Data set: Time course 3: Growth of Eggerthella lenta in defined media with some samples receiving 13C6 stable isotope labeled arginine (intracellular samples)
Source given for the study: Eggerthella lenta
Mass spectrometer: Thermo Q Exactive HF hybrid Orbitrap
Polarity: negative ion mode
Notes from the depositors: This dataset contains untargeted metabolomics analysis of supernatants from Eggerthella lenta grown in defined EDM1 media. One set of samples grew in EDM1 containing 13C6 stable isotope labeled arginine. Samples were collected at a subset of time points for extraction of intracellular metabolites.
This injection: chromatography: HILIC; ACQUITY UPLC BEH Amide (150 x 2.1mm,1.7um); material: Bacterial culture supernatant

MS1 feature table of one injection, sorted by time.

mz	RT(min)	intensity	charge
232.8256	6.89	2.0e4	-
91.0003	6.89	1.8e4	-
85.9466	6.89	1.7e4	-
112.0404	6.89	1.3e4	-
238.9130	6.89	1.2e4	-
218.8537	6.90	4.7e4	-
296.8291	6.90	1.9e4	-
123.0088	6.90	1.3e4	-
228.9048	6.90	1.2e4	-
189.8618	6.92	3.0e4	-
208.8251	6.92	2.7e4	-
158.8711	6.92	1.9e4	-
172.8425	6.92	1.4e4	-
136.8986	6.92	1.2e4	-
116.9445	6.94	1.7e4	-
178.9033	6.95	4.1e4	-
340.8596	6.95	3.0e4	-
134.9240	6.95	2.1e4	-
92.9201	6.95	1.4e4	-
273.9185	6.95	1.2e4	-
198.8509	6.96	3.7e4	-
342.8550	6.96	2.4e4	-
130.9366	6.96	2.3e4	-
390.8389	6.96	2.1e4	-
191.8581	6.96	2.0e4	-
265.9559	6.96	1.5e4	-
182.9005	6.96	1.4e4	-
268.8481	6.96	1.3e4	-
220.8732	6.96	1.2e4	-
64.4555	6.96	8.7e3	-
124.9549	6.96	8.7e3	-
148.9188	6.97	4.7e4	-
388.8420	6.97	3.7e4	-
245.8950	6.97	3.1e4	-
135.9026	6.97	2.9e4	-
116.9324	6.97	2.8e4	-
220.8450	6.97	1.6e4	-
101.2198	6.97	1.0e4	-
234.8509	6.98	1.9e4	-
128.0619	6.98	1.8e4	-
